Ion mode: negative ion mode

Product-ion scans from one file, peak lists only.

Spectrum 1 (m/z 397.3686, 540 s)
351.3633	56
397.3688	100

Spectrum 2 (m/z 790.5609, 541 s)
790.5610	100

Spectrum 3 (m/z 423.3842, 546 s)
423.3842	100

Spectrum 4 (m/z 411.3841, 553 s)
365.3789	27
411.3848	100

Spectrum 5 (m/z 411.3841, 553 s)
365.3787	28
411.3846	100

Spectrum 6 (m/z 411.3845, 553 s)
365.3792	23
411.3851	100

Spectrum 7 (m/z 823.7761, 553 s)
823.7762	100

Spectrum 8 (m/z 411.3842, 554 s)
411.3843	100

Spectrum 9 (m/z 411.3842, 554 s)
363.3633	4
365.3788	23
411.3846	100

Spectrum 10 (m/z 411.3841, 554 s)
365.3789	27
411.3847	100

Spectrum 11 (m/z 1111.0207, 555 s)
1111.0204	100

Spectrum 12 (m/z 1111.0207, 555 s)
365.3792	37
374.2916	24
411.3846	67
698.6304	100

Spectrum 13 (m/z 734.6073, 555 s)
734.6074	100

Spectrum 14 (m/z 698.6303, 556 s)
698.6302	100

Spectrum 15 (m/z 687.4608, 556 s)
687.4606	100

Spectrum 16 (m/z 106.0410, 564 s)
106.0410	100

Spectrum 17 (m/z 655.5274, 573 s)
655.5272	100

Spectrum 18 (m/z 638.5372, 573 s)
638.5370	100

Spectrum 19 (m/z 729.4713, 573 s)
729.4714	100

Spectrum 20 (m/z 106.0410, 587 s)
106.0410	100

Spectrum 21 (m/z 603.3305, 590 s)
78.9589	76
152.9959	51
279.2330	47
603.3369	100

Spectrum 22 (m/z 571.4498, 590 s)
571.4497	100

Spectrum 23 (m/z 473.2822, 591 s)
205.1599	38
457.2516	21
473.2828	100

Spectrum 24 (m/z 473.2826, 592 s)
205.1601	35
457.2519	20
473.2831	100

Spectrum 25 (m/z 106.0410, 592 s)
106.0411	100

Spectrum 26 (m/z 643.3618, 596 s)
78.9589	100
152.9957	68
279.2330	66

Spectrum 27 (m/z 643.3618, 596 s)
78.9590	63
152.9958	48
279.2328	52
643.3571	100

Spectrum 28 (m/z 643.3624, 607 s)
643.3624	100

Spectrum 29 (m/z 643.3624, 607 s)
78.9589	100
152.9959	45
227.2018	17
279.2334	28

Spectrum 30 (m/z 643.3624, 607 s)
78.9591	100
152.9960	41
279.2332	33

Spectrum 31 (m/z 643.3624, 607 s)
78.9591	100
152.9960	44
279.2330	26

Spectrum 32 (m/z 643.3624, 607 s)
61.9881	100
78.9589	95
152.9961	38

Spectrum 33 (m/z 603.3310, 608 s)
603.3311	100

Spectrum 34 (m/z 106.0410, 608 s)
106.0410	100

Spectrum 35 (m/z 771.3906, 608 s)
178.8840	12
196.8946	100
771.3900	62

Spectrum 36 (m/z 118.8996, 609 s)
101.9239	29
118.8997	100

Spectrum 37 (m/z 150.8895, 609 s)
150.8894	100

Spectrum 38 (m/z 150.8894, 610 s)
115.9207	3
118.8996	100
150.8893	25

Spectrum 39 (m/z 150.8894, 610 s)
118.8998	100
150.8896	31

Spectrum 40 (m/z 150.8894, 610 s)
118.8999	100
150.8896	32
